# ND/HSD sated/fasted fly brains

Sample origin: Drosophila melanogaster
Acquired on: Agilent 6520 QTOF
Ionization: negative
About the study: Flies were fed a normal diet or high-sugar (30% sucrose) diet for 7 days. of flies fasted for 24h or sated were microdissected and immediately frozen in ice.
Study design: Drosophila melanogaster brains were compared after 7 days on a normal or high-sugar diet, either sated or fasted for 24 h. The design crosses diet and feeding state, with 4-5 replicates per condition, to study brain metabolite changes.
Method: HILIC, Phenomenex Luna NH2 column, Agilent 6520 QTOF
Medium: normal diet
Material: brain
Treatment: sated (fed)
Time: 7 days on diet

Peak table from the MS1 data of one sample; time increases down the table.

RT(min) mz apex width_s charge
35.17 199.168 7.3e2 7 -
35.19 150.939 8.1e2 6 -
35.19 578.812 7.9e2 17 -
35.24 210.926 2.7e3 11 -
35.24 370.872 9.4e2 9 -
35.26 261.060 1.3e3 8 -
35.27 247.052 1.1e3 8 -
35.29 121.029 8.6e2 64 -
35.32 253.020 9.8e2 34 -
35.32 380.901 7.2e2 19 -
35.34 358.879 7.9e2 31 -
35.34 330.916 7.5e2 29 -
35.46 210.922 2.7e3 11 -
35.46 294.888 7.6e2 34 -
35.47 314.901 7.9e2 26 -
35.49 150.935 9.1e2 29 -
35.51 199.169 8.4e2 10 -
35.51 457.831 7.6e2 45 -
35.54 177.042 1.1e3 37 -
35.54 214.912 9.8e2 35 -
35.57 285.099 1.8e3 196 -
35.64 983.987 1.3e3 7 -
35.64 285.046 1.1e3 52 -
35.64 233.045 1.1e3 68 -
35.64 141.016 7.7e2 96 -
35.71 370.867 8.5e2 34 -
35.71 199.168 7.4e2 21 -
35.72 235.184 7.6e2 8 -
35.74 380.907 7.5e2 30 -
35.77 193.056 1.2e3 10 -
35.77 253.020 8.7e2 9 -
35.79 138.937 7.4e2 8 -
35.81 115.077 9.6e2 20 -
35.84 196.906 7.7e2 11 -
35.87 434.971 7.4e2 36 -
35.94 209.069 9.1e2 24 -
35.94 214.912 8.4e2 26 -
35.96 152.934 7.4e2 43 -
35.96 358.879 7.3e2 24 -
35.99 212.074 7.7e2 74 -
36.01 247.048 1.4e3 51 -
36.04 285.098 1.4e3 25 -
36.07 274.879 9.7e2 24 -
36.11 440.869 7.5e2 26 -
36.12 235.182 7.3e2 12 -
36.17 274.883 8.1e2 15 -
36.19 150.935 8.5e2 11 -
36.21 129.092 8.9e2 35 -
36.21 287.912 7.7e2 30 -
36.22 259.920 8.4e2 33 -
36.24 476.843 8.8e2 12 -
36.29 1031.984 1.4e3 4 -
36.29 794.006 1.1e3 6 -
36.29 807.988 9.3e2 4 -
36.31 235.180 7.8e2 22 -
36.32 210.922 2.5e3 10 -
36.32 354.852 7.8e2 14 -
36.36 174.954 1.6e3 10 -
36.36 412.828 8.7e2 7 -
36.39 209.069 9.4e2 27 -
36.39 150.939 7.9e2 11 -
36.41 270.881 1.7e3 145 -
36.41 177.040 1.2e3 37 -
36.42 414.873 1.2e3 12 -
36.42 199.169 7.9e2 38 -
36.44 233.924 1.8e3 139 -
36.47 114.926 7.9e2 36 -
36.49 233.044 1.2e3 23 -
36.49 121.031 8.5e2 14 -
36.49 257.922 7.2e2 8 -
36.49 380.902 7.2e2 9 -
36.51 274.881 8.4e2 21 -
36.52 227.201 7.9e2 41 -
36.54 214.910 1.0e3 12 -
36.54 209.067 9.4e2 29 -
36.59 352.856 1.2e3 96 -
36.59 1034.985 7.4e2 18 -
36.61 176.981 7.3e2 38 -
36.64 227.199 7.3e2 9 -
36.66 247.049 1.1e3 10 -
36.67 352.859 1.1e3 4 -
36.67 254.908 8.3e2 4 -
36.69 233.046 1.2e3 15 -
36.69 294.889 7.4e2 20 -
36.71 138.939 8.8e2 35 -
36.74 261.055 8.4e2 13 -
36.76 199.171 8.8e2 6 -
36.76 330.914 7.2e2 14 -
36.77 253.019 8.9e2 48 -
36.82 214.914 7.6e2 9 -
